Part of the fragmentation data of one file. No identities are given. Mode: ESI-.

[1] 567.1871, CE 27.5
MZ = [59.0125, 109.0284, 135.0442, 146.0364, 159.0441, 189.0552, 191.0551, 211.1333, 301.1434, 339.1598, 369.1703, 417.1694, 461.1966, 479.2070]
intensity = [49.4, 77.8, 86.8, 42.9, 35.1, 37.4, 24.0, 35.9, 21.5, 27.4, 57.1, 21.1, 68.2, 100.0]

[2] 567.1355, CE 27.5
MZ = [59.0125, 71.0125, 73.0281, 85.0282, 93.0334, 108.0205, 109.0287, 137.0234, 152.0106, 153.0187, 163.0392, 429.1030, 447.1142, 567.1349]
intensity = [8.6, 6.1, 3.3, 4.0, 48.8, 55.9, 11.3, 70.2, 95.4, 6.7, 4.0, 7.8, 16.9, 100.0]

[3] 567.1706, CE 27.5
MZ = [59.0126, 60.9918, 71.0125, 88.9868, 89.0232, 109.0287, 135.0442, 147.0443, 191.0344, 191.0557, 315.1233, 369.1707, 461.1981, 479.2067]
intensity = [17.0, 18.8, 5.7, 100.0, 14.1, 7.2, 15.7, 4.6, 5.3, 4.7, 3.4, 4.7, 4.3, 4.6]

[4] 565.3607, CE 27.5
MZ = [59.0125, 71.0125, 73.0282, 85.0282, 89.0232, 101.0232, 109.0284, 113.0233, 153.0184, 161.0447, 361.2957, 505.3382, 506.3413, 523.3486]
intensity = [100.0, 26.3, 9.0, 16.0, 5.8, 15.9, 15.7, 16.4, 17.0, 9.3, 8.2, 75.1, 11.4, 19.4]

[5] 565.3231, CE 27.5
MZ = [59.0125, 71.0126, 73.0281, 85.0281, 93.0334, 101.0232, 109.0284, 113.0231, 135.0446, 173.0448, 191.0554, 461.3119, 479.3230, 505.3398]
intensity = [100.0, 21.0, 10.2, 10.5, 10.0, 19.8, 8.1, 10.6, 15.7, 11.6, 14.3, 27.1, 8.1, 10.4]

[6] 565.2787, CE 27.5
MZ = [59.0125, 61.9870, 78.9578, 85.0284, 93.0334, 96.9590, 96.9687, 135.0437, 173.0454, 176.9830, 191.0551, 253.0902, 293.2130, 565.2800]
intensity = [100.0, 23.3, 28.9, 24.0, 40.5, 84.6, 30.2, 26.3, 29.1, 19.2, 61.0, 17.7, 34.4, 25.2]

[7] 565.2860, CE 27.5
MZ = [59.0125, 71.0125, 73.0282, 85.0283, 89.0232, 101.0234, 111.0803, 113.0595, 135.0441, 137.0961, 155.1068, 171.1020, 229.1077, 565.2872]
intensity = [27.5, 10.9, 6.9, 6.6, 7.1, 8.7, 5.7, 5.7, 6.9, 7.8, 8.4, 6.5, 14.5, 100.0]

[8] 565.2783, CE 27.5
MZ = [59.0125, 78.9578, 93.0334, 96.9595, 110.9841, 171.1026, 213.1138, 237.1122, 254.8552, 307.1951, 401.4077, 403.7157, 496.5146, 558.0812]
intensity = [99.8, 80.8, 55.9, 46.8, 100.0, 49.3, 56.2, 49.0, 51.6, 74.7, 47.4, 43.8, 48.9, 44.4]

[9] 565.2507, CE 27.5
MZ = [59.0125, 71.0125, 73.0282, 85.0282, 87.0076, 89.0232, 99.0439, 101.0233, 113.0233, 133.0496, 207.1379, 209.1179, 269.1393, 565.2446]
intensity = [63.9, 20.9, 9.5, 7.9, 9.5, 13.7, 7.2, 8.1, 9.1, 65.2, 7.4, 16.9, 100.0, 36.8]

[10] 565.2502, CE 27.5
MZ = [59.0125, 71.0125, 73.0282, 85.0282, 89.0232, 101.0233, 113.0235, 191.0550, 316.0221, 383.2060, 503.2518, 521.0952, 521.2599, 522.2640]
intensity = [100.0, 15.3, 8.1, 10.8, 8.1, 13.7, 7.9, 5.9, 6.4, 5.0, 5.5, 7.2, 76.5, 9.7]

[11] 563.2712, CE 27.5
MZ = [59.0126, 61.9870, 71.0126, 73.0282, 85.0282, 89.0231, 99.0076, 101.0233, 113.0235, 161.0448, 191.0553, 371.2076, 503.2498, 504.2543]
intensity = [28.0, 10.0, 32.5, 13.4, 16.8, 16.1, 6.5, 27.6, 13.7, 8.4, 5.3, 18.1, 100.0, 14.8]

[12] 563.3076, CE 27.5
MZ = [59.0125, 71.0126, 85.0282, 89.0232, 101.0232, 113.0233, 171.1018, 173.0448, 191.0554, 211.1334, 253.0927, 327.2176, 503.3231, 563.3084]
intensity = [81.6, 29.9, 21.4, 12.1, 21.2, 16.8, 15.7, 14.6, 33.4, 15.6, 34.1, 100.0, 29.7, 13.8]

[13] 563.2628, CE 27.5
MZ = [59.0125, 67.9676, 71.0125, 89.0229, 93.0334, 96.9589, 109.0283, 130.9753, 135.0439, 170.9161, 173.0449, 191.0548, 291.1961, 345.1393]
intensity = [100.0, 9.5, 20.6, 10.6, 28.2, 13.5, 10.8, 10.5, 34.6, 12.2, 29.0, 42.5, 43.0, 18.2]

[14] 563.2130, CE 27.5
MZ = [59.0125, 93.0333, 109.0284, 121.0283, 133.0286, 135.0441, 173.0448, 175.0758, 191.0554, 193.0863, 315.1240, 371.1499, 519.1871, 563.2143]
intensity = [23.3, 25.6, 15.3, 11.7, 11.5, 100.0, 30.8, 10.3, 60.1, 17.8, 29.1, 14.6, 13.9, 12.5]

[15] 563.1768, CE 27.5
MZ = [59.0125, 71.0126, 85.0281, 91.0541, 109.0283, 121.0285, 135.0442, 173.0440, 175.0753, 191.0554, 193.0861, 315.1235, 371.1504, 503.3255]
intensity = [39.6, 12.9, 9.5, 8.5, 15.5, 8.7, 100.0, 7.6, 6.5, 33.5, 15.7, 57.4, 15.5, 15.6]

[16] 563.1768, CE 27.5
MZ = [59.0125, 71.0125, 73.0283, 93.0331, 101.0235, 133.0288, 134.0362, 135.0439, 173.0449, 178.0267, 191.0390, 191.0551, 327.1612, 371.1491]
intensity = [67.6, 28.8, 35.0, 55.0, 35.4, 19.5, 13.7, 83.5, 62.5, 19.2, 13.6, 100.0, 18.2, 14.5]

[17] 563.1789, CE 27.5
MZ = [59.0125, 71.0126, 73.0282, 93.0334, 101.0232, 121.0284, 135.0442, 137.0234, 173.0447, 191.0553, 227.0708, 275.0771, 308.1942, 341.1396]
intensity = [100.0, 23.0, 10.1, 33.9, 17.7, 14.5, 46.9, 22.8, 12.3, 19.3, 30.3, 11.2, 10.7, 10.3]

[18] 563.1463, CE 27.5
MZ = [59.0125, 71.0125, 72.9918, 87.0075, 89.0232, 115.0026, 117.0183, 133.0133, 135.0289, 145.0136, 161.0084, 173.0085, 221.0293, 277.0712]
intensity = [82.4, 27.3, 55.5, 12.5, 100.0, 14.4, 67.3, 54.6, 12.6, 17.8, 9.0, 8.1, 18.4, 8.1]

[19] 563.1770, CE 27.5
MZ = [59.0125, 91.0542, 93.0334, 109.0284, 121.0285, 135.0441, 136.0472, 148.0521, 163.0760, 175.0759, 191.0552, 193.0863, 315.1239, 316.1280]
intensity = [10.7, 11.8, 4.5, 15.8, 11.2, 100.0, 3.7, 4.5, 4.2, 5.9, 8.0, 16.9, 54.6, 4.3]

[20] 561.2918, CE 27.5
MZ = [59.0125, 71.0125, 85.0282, 89.0233, 101.0233, 113.0233, 123.0804, 199.1334, 253.0924, 289.1811, 290.1847, 307.1916, 308.1945, 561.2907]
intensity = [54.4, 26.8, 10.5, 20.0, 20.6, 10.8, 9.2, 22.7, 24.7, 58.0, 7.5, 90.1, 8.6, 100.0]

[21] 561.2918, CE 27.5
MZ = [59.0125, 71.0125, 85.0282, 89.0233, 101.0233, 113.0233, 123.0804, 199.1334, 253.0924, 289.1811, 290.1847, 307.1916, 308.1945, 561.2907]
intensity = [54.4, 26.8, 10.5, 20.0, 20.6, 10.8, 9.2, 22.7, 24.7, 58.0, 7.5, 90.1, 8.6, 100.0]

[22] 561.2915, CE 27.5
MZ = [59.0125, 71.0126, 85.0282, 101.0233, 135.0443, 149.0594, 173.0446, 191.0555, 203.1072, 209.1175, 245.1908, 289.1810, 307.1925, 339.1604]
intensity = [83.2, 34.3, 31.1, 27.4, 42.5, 28.8, 33.5, 100.0, 58.0, 36.7, 28.8, 72.7, 43.6, 63.3]

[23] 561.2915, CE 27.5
MZ = [59.0125, 71.0126, 85.0283, 93.0334, 109.0284, 135.0444, 137.0235, 151.0392, 173.0451, 191.0556, 209.1176, 289.1819, 307.1920, 357.1683]
intensity = [100.0, 28.3, 23.3, 26.4, 19.6, 42.6, 19.1, 39.6, 19.6, 67.5, 22.2, 36.9, 22.8, 26.2]

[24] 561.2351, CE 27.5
MZ = [59.0125, 65.0384, 71.0125, 73.0282, 83.0126, 91.0541, 93.0333, 101.0232, 109.0284, 121.0285, 135.0442, 439.1972, 519.2230, 561.2338]
intensity = [17.1, 3.9, 12.0, 12.7, 3.8, 16.8, 4.1, 9.9, 20.0, 8.2, 100.0, 7.9, 3.9, 26.4]

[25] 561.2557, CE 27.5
MZ = [59.0125, 71.0126, 73.0281, 85.0283, 89.0232, 99.0077, 101.0234, 113.0232, 119.0337, 131.0338, 149.0446, 191.0559, 221.0661, 251.0778]
intensity = [83.2, 49.9, 16.4, 5.8, 100.0, 29.6, 38.4, 5.9, 5.7, 13.4, 74.4, 30.0, 7.8, 6.8]

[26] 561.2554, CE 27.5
MZ = [59.0125, 71.0126, 73.0282, 85.0282, 89.0232, 93.0334, 96.9590, 99.0076, 101.0233, 131.0340, 133.0284, 149.0448, 173.0450, 191.0555]
intensity = [69.2, 48.1, 13.7, 9.0, 100.0, 9.3, 16.9, 22.8, 30.3, 13.6, 12.0, 78.8, 10.6, 27.4]

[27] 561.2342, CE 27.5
MZ = [59.0125, 91.0542, 93.0334, 96.9591, 109.0283, 121.0285, 135.0441, 136.0476, 147.0444, 159.0447, 217.1227, 339.1600, 340.1629, 501.2137]
intensity = [4.1, 9.9, 4.2, 2.5, 13.5, 12.2, 100.0, 4.2, 4.1, 2.6, 15.4, 63.0, 7.2, 2.6]

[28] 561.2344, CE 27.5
MZ = [59.0125, 71.0125, 73.0282, 83.0125, 91.0541, 93.0333, 101.0232, 109.0284, 121.0284, 135.0441, 136.0475, 439.1974, 519.2238, 561.2338]
intensity = [15.9, 10.6, 13.0, 3.8, 17.4, 3.9, 10.7, 18.8, 9.3, 100.0, 4.2, 9.6, 3.9, 32.0]

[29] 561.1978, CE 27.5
MZ = [59.0125, 71.0125, 73.0282, 83.0125, 89.0233, 101.0232, 113.0232, 136.0157, 151.0390, 161.0446, 191.0553, 309.1124, 339.1232, 357.1343]
intensity = [100.0, 40.4, 55.9, 14.7, 10.7, 51.9, 16.1, 12.2, 17.9, 13.4, 15.7, 10.9, 10.8, 15.6]

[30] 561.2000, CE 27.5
MZ = [59.0125, 71.0126, 85.0282, 96.9589, 101.0233, 108.0206, 109.0285, 113.0234, 135.0441, 152.0107, 153.0187, 191.0557, 315.0725, 561.1980]
intensity = [22.6, 13.1, 9.9, 58.1, 7.1, 53.8, 35.4, 5.3, 6.1, 66.6, 21.3, 8.8, 10.4, 100.0]

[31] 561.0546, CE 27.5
MZ = [59.0125, 79.9560, 96.9589, 108.0208, 109.0283, 152.0101, 153.0164]
intensity = [2.6, 3.1, 100.0, 1.6, 1.1, 1.1, 1.0]

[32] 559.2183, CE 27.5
MZ = [59.0125, 71.0125, 73.0281, 101.0232, 119.0491, 135.0442, 149.0599, 189.0915, 201.0914, 217.0501, 219.1024, 337.1077, 337.1453, 355.1552]
intensity = [100.0, 40.3, 31.8, 24.6, 40.4, 21.3, 36.6, 47.4, 20.5, 33.1, 28.0, 74.9, 23.1, 56.9]

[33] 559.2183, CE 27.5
MZ = [65.0383, 91.0541, 93.0335, 109.0284, 121.0284, 135.0442, 136.0476, 147.0440, 148.0521, 163.0756, 233.1180, 355.1549, 356.1583, 559.2185]
intensity = [2.1, 12.3, 2.3, 16.2, 8.7, 100.0, 4.0, 2.1, 6.5, 11.2, 11.5, 42.3, 4.9, 2.8]

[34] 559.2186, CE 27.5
MZ = [59.0125, 71.0126, 73.0282, 91.0541, 101.0232, 109.0284, 113.0233, 121.0284, 135.0442, 201.0915, 233.1178, 337.1446, 355.1549, 499.2908]
intensity = [98.1, 22.2, 19.9, 11.9, 22.4, 16.0, 10.8, 9.5, 100.0, 12.9, 15.9, 15.6, 42.7, 20.9]

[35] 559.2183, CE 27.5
MZ = [59.0125, 71.0125, 73.0282, 83.0126, 91.0541, 101.0233, 109.0283, 113.0233, 121.0285, 135.0442, 161.0448, 337.1444, 355.1562, 559.2189]
intensity = [99.5, 44.7, 86.4, 20.4, 13.5, 66.2, 14.8, 12.5, 10.8, 100.0, 13.1, 47.5, 7.6, 26.2]

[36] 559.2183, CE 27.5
MZ = [65.0383, 91.0541, 93.0334, 109.0284, 121.0284, 135.0442, 136.0475, 147.0441, 148.0521, 163.0756, 233.1179, 355.1550, 356.1584, 559.2188]
intensity = [2.1, 13.0, 2.4, 17.2, 9.3, 100.0, 4.2, 1.8, 7.5, 11.4, 12.0, 45.4, 5.9, 3.3]

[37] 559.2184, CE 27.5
MZ = [123.0441, 124.0156, 125.0235, 133.0285, 137.0234, 150.0313, 151.0392, 152.0425, 163.0393, 337.1443, 355.1041, 355.1549, 356.1579, 559.2194]
intensity = [5.9, 17.5, 16.5, 4.4, 14.9, 17.0, 100.0, 4.4, 7.6, 5.8, 11.5, 41.9, 5.0, 6.6]

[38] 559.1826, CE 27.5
MZ = [59.0125, 71.0126, 73.0282, 101.0232, 119.0491, 135.0442, 215.0710, 217.0501, 233.0817, 327.1241, 337.1079, 337.1451, 355.1180, 559.1788]
intensity = [100.0, 44.3, 33.6, 28.5, 36.7, 27.3, 18.1, 33.7, 19.8, 20.0, 77.8, 18.1, 21.3, 34.5]

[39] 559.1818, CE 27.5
MZ = [59.0125, 71.0126, 73.0282, 83.0126, 91.0540, 101.0232, 107.0492, 135.0442, 161.0236, 175.0757, 319.0978, 337.1080, 397.1511, 559.1796]
intensity = [57.8, 27.7, 30.9, 9.5, 11.1, 23.1, 8.1, 60.7, 100.0, 50.4, 18.9, 17.2, 8.0, 15.5]

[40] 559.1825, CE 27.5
MZ = [59.0125, 71.0125, 73.0282, 101.0232, 113.0233, 119.0492, 134.0364, 135.0443, 149.0598, 201.0914, 235.0607, 337.1444, 355.1185, 356.1221]
intensity = [66.3, 30.6, 26.8, 23.6, 11.7, 39.8, 9.9, 12.4, 35.1, 38.1, 27.2, 34.1, 100.0, 12.5]

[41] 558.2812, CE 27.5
MZ = [59.0124, 78.9578, 140.0110, 152.9948, 171.0058, 196.0372, 214.0480, 249.1112, 279.2328, 280.2366, 281.2386, 476.2783, 477.2831, 558.2750]
intensity = [2.1, 21.4, 3.1, 4.6, 1.0, 3.2, 2.8, 2.2, 100.0, 11.7, 1.9, 30.3, 2.8, 2.1]

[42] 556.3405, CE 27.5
MZ = [78.9578, 152.9951, 220.0742, 241.2174, 279.2329, 280.2363, 281.2390, 294.1111, 504.3098, 556.3409]
intensity = [7.3, 1.5, 1.0, 1.2, 100.0, 11.1, 1.1, 1.9, 4.4, 7.4]

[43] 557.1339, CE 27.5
MZ = [59.0125, 71.0126, 96.9589, 98.9548, 99.9246, 101.0232, 115.9197, 116.9275, 117.9276, 307.0248, 352.0228, 453.1210, 513.1437, 557.1348]
intensity = [17.8, 4.7, 11.9, 6.8, 16.8, 3.1, 22.9, 100.0, 5.3, 3.3, 5.1, 3.7, 5.0, 12.5]

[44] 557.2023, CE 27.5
MZ = [59.0125, 91.0541, 93.0334, 109.0283, 135.0442, 136.0476, 161.0236, 191.1069, 197.1177, 335.1287, 353.1393, 354.1430, 525.2705, 557.2026]
intensity = [5.2, 15.0, 3.8, 5.7, 100.0, 4.1, 7.8, 4.0, 6.0, 12.3, 57.4, 6.2, 4.9, 8.6]

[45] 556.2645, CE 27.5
MZ = [78.9578, 96.9685, 125.0961, 140.0108, 152.9948, 171.0055, 175.0753, 196.0375, 214.0481, 277.2172, 278.2201, 474.2623, 475.2658, 496.2321]
intensity = [70.1, 4.4, 3.9, 4.6, 14.3, 12.8, 2.2, 4.0, 3.9, 100.0, 10.0, 61.5, 8.3, 3.8]

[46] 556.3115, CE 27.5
MZ = [59.0125, 71.0126, 78.9578, 89.0232, 101.0233, 113.0232, 152.9948, 161.0443, 235.0815, 241.2168, 253.0925, 277.2172, 278.2217, 279.2327]
intensity = [3.7, 3.3, 4.0, 2.5, 1.7, 2.0, 2.3, 2.1, 1.5, 3.3, 17.6, 100.0, 10.4, 9.3]

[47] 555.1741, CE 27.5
MZ = [59.0125, 71.0125, 78.9578, 79.9560, 85.0282, 96.9589, 114.9329, 116.9275, 161.0236, 191.0555, 413.2174]
intensity = [12.7, 1.9, 4.0, 3.4, 1.0, 100.0, 2.2, 2.3, 3.2, 1.3, 1.2]

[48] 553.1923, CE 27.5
MZ = [59.0125, 71.0125, 73.0283, 75.0075, 109.0285, 121.0287, 135.0442, 139.0392, 191.0553, 193.0873, 315.1239, 477.1748, 491.1923, 509.2018]
intensity = [14.6, 4.5, 4.1, 100.0, 7.2, 4.8, 28.7, 8.1, 5.0, 4.2, 25.5, 3.9, 10.5, 13.3]

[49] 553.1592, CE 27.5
MZ = [59.0125, 71.0126, 73.0282, 78.9577, 79.9560, 85.0282, 96.9589, 101.0232, 113.0234, 114.9326, 135.0442, 191.0559, 215.1285, 216.1312]
intensity = [12.5, 2.9, 3.2, 3.6, 3.0, 1.2, 100.0, 3.9, 1.9, 2.2, 1.2, 1.8, 2.5, 2.1]

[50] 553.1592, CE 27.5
MZ = [59.0125, 71.0126, 73.0282, 78.9577, 79.9560, 85.0282, 96.9589, 101.0232, 113.0234, 114.9326, 135.0442, 191.0559, 215.1285, 216.1312]
intensity = [12.5, 2.9, 3.2, 3.6, 3.0, 1.2, 100.0, 3.9, 1.9, 2.2, 1.2, 1.8, 2.5, 2.1]

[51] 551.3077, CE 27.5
MZ = [59.0125, 71.0125, 73.0282, 78.9577, 85.0282, 89.0231, 101.0232, 109.0284, 113.0231, 121.0284, 135.0437, 137.0234, 191.0552, 447.2962]
intensity = [100.0, 20.7, 9.6, 34.0, 14.7, 11.0, 15.6, 12.4, 14.7, 10.2, 14.4, 10.7, 21.8, 25.2]

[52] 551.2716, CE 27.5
MZ = [59.0125, 71.0126, 73.0282, 85.0283, 93.0332, 101.0234, 109.0288, 113.0234, 135.0442, 137.0236, 313.1077, 389.1614, 507.2805, 508.2849]
intensity = [100.0, 20.9, 9.9, 9.9, 16.5, 13.4, 7.1, 8.7, 34.9, 12.1, 9.7, 7.2, 71.3, 8.6]

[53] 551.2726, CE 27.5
MZ = [59.0125, 71.0125, 73.0282, 85.0283, 89.0232, 101.0232, 113.0234, 135.0445, 201.1125, 447.2578, 465.2695, 491.2866, 507.2804, 508.2834]
intensity = [100.0, 39.6, 17.6, 15.2, 15.5, 26.7, 12.7, 9.3, 29.0, 14.9, 11.1, 16.6, 76.0, 8.7]

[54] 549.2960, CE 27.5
MZ = [59.0125, 71.0125, 78.9579, 79.9561, 96.9589, 101.0233, 137.0235, 549.2926]
intensity = [3.1, 1.7, 1.4, 2.0, 100.0, 1.1, 1.2, 1.0]

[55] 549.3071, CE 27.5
MZ = [59.0124, 71.0488, 78.9577, 125.0962, 153.1280, 179.1073, 181.1229, 197.1176, 198.1211, 199.1334, 241.1078, 242.1115, 307.1908, 367.1529]
intensity = [3.5, 4.0, 5.8, 3.3, 4.8, 9.2, 12.6, 54.8, 3.6, 53.1, 100.0, 5.7, 3.2, 9.2]

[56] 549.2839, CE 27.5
MZ = [78.9578, 110.9840, 185.0211, 199.1333, 251.2009, 277.1809, 278.1838, 279.1963, 295.1913, 296.1953, 363.2537, 381.2639, 463.2106, 549.2828]
intensity = [12.6, 11.0, 8.4, 6.7, 8.5, 76.2, 8.5, 35.2, 100.0, 9.4, 20.8, 6.3, 13.6, 38.4]

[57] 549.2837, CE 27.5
MZ = [98.1227, 118.9921, 167.1871, 209.1731, 216.8002, 232.8382, 277.2161, 347.1696, 479.1205]
intensity = [54.2, 57.6, 55.3, 64.2, 56.2, 56.4, 100.0, 59.0, 74.5]

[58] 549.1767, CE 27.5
MZ = [67.0176, 91.0541, 109.0284, 135.0442, 153.0548, 167.0341, 177.0550, 227.0709, 283.0612, 285.0768, 286.0801, 395.1136, 396.1169, 549.1765]
intensity = [12.4, 11.5, 23.8, 92.2, 27.2, 17.4, 7.9, 26.7, 16.8, 100.0, 7.9, 41.6, 7.2, 9.6]

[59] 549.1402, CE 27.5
MZ = [109.0284, 121.0284, 123.0441, 135.0441, 153.0184, 167.0342, 173.0599, 175.0755, 211.0396, 225.0552, 227.0709, 271.0611, 381.0981, 549.1409]
intensity = [27.3, 6.8, 100.0, 14.0, 15.7, 57.2, 6.5, 7.4, 9.9, 14.1, 25.9, 41.6, 27.4, 18.5]

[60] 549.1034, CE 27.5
MZ = [70.0349, 77.0385, 121.0284, 122.0317, 165.0184, 166.0213, 181.0656, 197.0600, 225.0546, 313.0719, 417.0964, 505.1140, 549.1034]
intensity = [1.9, 2.4, 100.0, 3.7, 56.7, 2.6, 2.1, 2.5, 1.7, 1.4, 2.2, 1.7, 20.4]

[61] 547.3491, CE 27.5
MZ = [59.0125, 71.0126, 73.0282, 85.0282, 89.0232, 101.0233, 113.0234, 119.0492, 135.0442, 137.0236, 191.0555, 343.2852, 487.3280, 505.3381]
intensity = [100.0, 9.0, 2.9, 5.3, 3.1, 5.4, 6.3, 3.9, 3.1, 2.4, 3.0, 7.3, 14.5, 6.7]

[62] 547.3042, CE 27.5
MZ = [61.9869, 78.9577, 110.9843, 167.0104, 179.8916, 185.0211, 196.8938, 347.2586, 348.2630, 379.2851, 380.2882, 547.3015]
intensity = [1.0, 8.1, 4.0, 1.9, 1.3, 4.4, 1.5, 7.6, 1.0, 100.0, 14.2, 5.2]

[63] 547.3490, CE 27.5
MZ = [59.0125, 71.0125, 73.0282, 83.0127, 85.0282, 101.0232, 113.0233, 135.0441, 161.0445, 343.2839, 487.3276, 488.3309, 505.3387, 506.3416]
intensity = [100.0, 17.5, 5.7, 3.3, 9.2, 9.8, 11.0, 3.4, 5.3, 4.8, 30.2, 4.6, 20.5, 3.5]

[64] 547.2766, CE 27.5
MZ = [59.0125, 71.0125, 93.0333, 101.0233, 113.0235, 135.0441, 173.0448, 191.0552, 193.0134, 271.0246, 325.1079, 342.0378, 343.0449, 427.2329]
intensity = [100.0, 3.8, 2.0, 3.0, 2.0, 6.2, 2.8, 2.6, 2.5, 3.7, 3.7, 9.8, 8.0, 5.1]

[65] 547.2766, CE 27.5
MZ = [59.0125, 71.0125, 93.0333, 101.0233, 113.0235, 135.0441, 173.0448, 191.0552, 193.0134, 271.0246, 325.1079, 342.0378, 343.0449, 427.2329]
intensity = [100.0, 3.8, 2.0, 3.0, 2.0, 6.2, 2.8, 2.6, 2.5, 3.7, 3.7, 9.8, 8.0, 5.1]

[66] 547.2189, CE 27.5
MZ = [59.0125, 71.0125, 73.0282, 85.0282, 93.0333, 101.0233, 121.0285, 135.0441, 147.0442, 189.0915, 191.0549, 203.1071, 325.1445, 547.2162]
intensity = [100.0, 24.0, 14.4, 11.5, 11.8, 16.4, 17.5, 55.7, 12.6, 25.3, 17.1, 26.3, 52.5, 13.4]

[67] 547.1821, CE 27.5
MZ = [59.0125, 71.0125, 73.0282, 83.0126, 85.0282, 101.0232, 113.0232, 119.0491, 135.0441, 173.0444, 191.0551, 487.3289, 503.1942, 505.3369]
intensity = [100.0, 26.3, 28.0, 6.7, 7.8, 28.0, 12.0, 14.8, 15.6, 7.8, 7.8, 17.8, 6.2, 10.1]

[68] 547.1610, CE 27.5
MZ = [79.0540, 109.0284, 123.0442, 135.0442, 151.0392, 165.0546, 167.0340, 193.0501, 227.0708, 283.0614, 285.0769, 286.0804, 395.1133, 547.1612]
intensity = [6.5, 23.5, 82.4, 11.6, 57.3, 6.6, 16.6, 7.1, 24.0, 14.8, 100.0, 7.6, 44.1, 14.6]

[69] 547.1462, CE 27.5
MZ = [59.0126, 71.0126, 73.0283, 85.0283, 89.0232, 101.0233, 113.0233, 121.0284, 191.0557, 255.0307, 271.0252, 299.0927, 300.0280, 301.0352]
intensity = [100.0, 37.9, 20.2, 12.9, 25.0, 25.2, 15.5, 16.1, 12.6, 12.2, 24.7, 21.9, 39.0, 23.8]

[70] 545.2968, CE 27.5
MZ = [59.0125, 71.0125, 89.0231, 101.0231, 113.0232, 171.1019, 191.0553, 195.1383, 197.1177, 253.0926, 291.1966, 309.2071, 310.2104, 545.2963]
intensity = [25.6, 14.7, 11.5, 14.4, 8.8, 11.3, 11.1, 9.1, 24.7, 50.6, 39.7, 100.0, 10.2, 26.0]

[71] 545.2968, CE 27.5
MZ = [59.0125, 71.0126, 89.0232, 101.0232, 111.0805, 113.0233, 169.1224, 191.0549, 197.1177, 211.1333, 253.0927, 291.1968, 309.2071, 310.2104]
intensity = [18.8, 10.4, 12.5, 12.1, 16.7, 6.2, 7.5, 5.7, 82.1, 10.4, 50.7, 30.3, 100.0, 8.4]

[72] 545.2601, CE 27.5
MZ = [59.0125, 71.0126, 73.0282, 83.0127, 85.0282, 89.0232, 101.0233, 113.0234, 119.0339, 131.0340, 149.0448, 161.0448, 191.0554, 233.1546]
intensity = [100.0, 38.6, 38.5, 11.9, 7.2, 18.2, 41.9, 18.6, 9.7, 4.9, 5.9, 11.9, 4.6, 9.6]

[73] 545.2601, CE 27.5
MZ = [59.0125, 71.0126, 73.0282, 85.0282, 87.0075, 89.0232, 99.0077, 101.0233, 113.0232, 177.0186, 191.0553, 485.2396, 503.1918, 503.2540]
intensity = [100.0, 21.0, 10.5, 12.0, 19.0, 8.8, 5.1, 16.8, 12.7, 20.4, 5.7, 20.9, 5.4, 10.9]

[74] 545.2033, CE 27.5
MZ = [59.0125, 71.0126, 73.0282, 91.0541, 101.0232, 109.0284, 121.0285, 135.0442, 147.0442, 175.0758, 187.0758, 201.0915, 323.1287, 341.1390]
intensity = [30.7, 13.9, 16.3, 11.4, 12.2, 10.7, 27.5, 100.0, 13.5, 9.7, 22.1, 43.1, 28.8, 7.0]

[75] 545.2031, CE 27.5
MZ = [91.0541, 109.0284, 121.0284, 134.0364, 135.0441, 147.0442, 163.0756, 189.0914, 193.0863, 201.0915, 205.0863, 219.1021, 341.1393, 545.2014]
intensity = [12.0, 10.0, 30.6, 9.7, 100.0, 18.4, 20.8, 82.4, 11.5, 11.4, 55.1, 82.7, 52.8, 16.6]

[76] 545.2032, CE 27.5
MZ = [59.0119, 93.0333, 123.0442, 135.0442, 165.0549, 173.0450, 191.0555, 211.1334, 217.0865, 235.0974, 291.1969, 341.1393, 342.1429, 545.2054]
intensity = [19.5, 14.9, 12.5, 39.8, 69.7, 11.1, 27.4, 9.4, 47.1, 28.2, 13.7, 100.0, 12.2, 25.1]

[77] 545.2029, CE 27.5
MZ = [59.0125, 71.0126, 73.0282, 91.0541, 109.0284, 121.0284, 135.0442, 151.0391, 193.0865, 201.0916, 219.1026, 323.1286, 341.1391, 545.2029]
intensity = [24.1, 9.6, 11.8, 13.4, 15.1, 13.4, 100.0, 14.2, 7.8, 12.9, 8.5, 10.9, 14.6, 17.1]

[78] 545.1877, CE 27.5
MZ = [59.0125, 71.0126, 85.0283, 89.0232, 101.0232, 113.0234, 115.0026, 119.0340, 133.0133, 161.1327, 191.0553, 205.1228, 249.1131, 429.1758]
intensity = [100.0, 77.5, 17.0, 56.0, 35.1, 20.6, 49.6, 22.5, 58.5, 16.8, 34.0, 45.0, 68.2, 66.4]

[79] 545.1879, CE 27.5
MZ = [59.0125, 71.0126, 73.0282, 85.0283, 87.0075, 89.0232, 101.0233, 113.0233, 177.0186, 205.1228, 249.1132, 429.1769, 485.2395, 503.2507]
intensity = [100.0, 26.5, 9.3, 13.6, 17.7, 16.0, 16.7, 16.0, 18.4, 11.4, 15.3, 16.0, 18.1, 11.9]

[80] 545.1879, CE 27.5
MZ = [59.0125, 71.0126, 73.0282, 85.0283, 87.0075, 89.0232, 101.0233, 113.0233, 177.0186, 205.1228, 249.1132, 429.1769, 485.2395, 503.2507]
intensity = [100.0, 26.5, 9.3, 13.6, 17.7, 16.0, 16.7, 16.0, 18.4, 11.4, 15.3, 16.0, 18.1, 11.9]

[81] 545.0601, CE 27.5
MZ = [59.0125, 71.0125, 73.0282, 79.9561, 85.0282, 89.0232, 93.0333, 96.9589, 101.0232, 113.0235, 191.0556, 255.0304, 284.0335, 447.0934]
intensity = [18.6, 7.8, 3.5, 4.0, 4.0, 3.1, 2.5, 100.0, 5.1, 3.1, 5.6, 3.5, 4.0, 6.2]

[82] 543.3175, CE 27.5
MZ = [59.0125, 71.0125, 73.0282, 83.0126, 85.0282, 89.0232, 101.0232, 113.0234, 119.0338, 135.0443, 161.0446, 371.2074, 483.2967, 501.3070]
intensity = [100.0, 25.6, 10.0, 4.0, 8.0, 10.7, 14.9, 16.2, 3.9, 2.9, 7.8, 7.0, 10.0, 7.6]

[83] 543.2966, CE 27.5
MZ = [59.0125, 96.9590, 253.0916, 307.2642]
intensity = [100.0, 4.7, 1.4, 6.7]

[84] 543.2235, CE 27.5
MZ = [65.0384, 91.0541, 93.0334, 109.0284, 121.0285, 135.0442, 136.0475, 147.0442, 159.0443, 191.1072, 202.0999, 217.1228, 339.1599, 340.1633]
intensity = [1.9, 12.7, 2.3, 12.9, 12.5, 100.0, 4.3, 5.3, 3.1, 1.3, 1.1, 14.9, 32.4, 4.5]

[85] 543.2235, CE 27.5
MZ = [59.0125, 91.0541, 109.0284, 121.0285, 133.0285, 135.0441, 136.0476, 147.0443, 159.0443, 217.1229, 279.0873, 339.1599, 340.1635, 483.2026]
intensity = [4.8, 11.8, 15.3, 12.9, 2.5, 100.0, 4.5, 6.4, 9.7, 17.3, 6.9, 40.7, 5.3, 6.6]

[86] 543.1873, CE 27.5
MZ = [59.0125, 71.0125, 73.0282, 89.0231, 101.0232, 109.0283, 113.0233, 121.0284, 133.0285, 187.0757, 199.0758, 321.1131, 322.1167, 543.1883]
intensity = [54.9, 22.6, 20.2, 7.0, 19.7, 19.4, 9.3, 37.8, 29.0, 10.0, 37.5, 100.0, 10.2, 12.3]

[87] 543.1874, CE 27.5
MZ = [59.0125, 109.0284, 121.0285, 133.0285, 175.0757, 187.0758, 199.0758, 205.0865, 217.0865, 253.0504, 309.1131, 321.1132, 339.1236, 340.1271]
intensity = [9.6, 18.2, 81.8, 29.1, 13.9, 37.9, 28.0, 13.1, 14.5, 7.1, 20.3, 30.7, 100.0, 10.7]

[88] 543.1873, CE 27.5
MZ = [59.0125, 71.0126, 73.0282, 83.0125, 101.0232, 113.0233, 119.0491, 120.0525, 135.0442, 201.0554, 321.1131, 322.1160, 339.1236, 543.1876]
intensity = [45.5, 28.6, 33.2, 9.5, 24.8, 4.8, 100.0, 4.3, 9.9, 4.0, 63.3, 7.3, 5.8, 21.9]

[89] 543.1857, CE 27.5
MZ = [59.0125, 71.0125, 73.0282, 78.9578, 83.0126, 101.0232, 113.0233, 152.9949, 161.0445, 165.1276, 183.1383, 227.1284, 241.0115, 543.1848]
intensity = [100.0, 41.3, 61.0, 19.0, 17.3, 51.7, 13.7, 7.9, 12.1, 10.3, 43.6, 20.2, 7.8, 42.9]

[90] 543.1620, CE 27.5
MZ = [59.0125, 106.0651, 122.0601, 134.0601, 160.0394, 162.0552, 188.0346, 292.1203, 367.1286, 437.1714, 463.1530, 481.1616, 499.1718, 543.1560]
intensity = [16.0, 16.0, 27.8, 53.5, 18.5, 100.0, 21.3, 13.9, 14.5, 22.2, 19.0, 30.1, 48.0, 17.5]

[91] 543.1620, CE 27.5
MZ = [106.0650, 122.0600, 134.0601, 160.0396, 162.0552, 188.0347, 292.1197, 367.1297, 437.1719, 455.1838, 463.1511, 481.1608, 499.1717, 543.1636]
intensity = [13.8, 26.0, 47.5, 17.6, 100.0, 22.4, 10.6, 9.9, 19.8, 9.8, 11.4, 22.7, 32.8, 16.5]

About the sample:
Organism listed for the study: Morus alba
Mass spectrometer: Q Exactive
Study: Reference metabolome of Morus alba, several tissues, redundant spectra removed
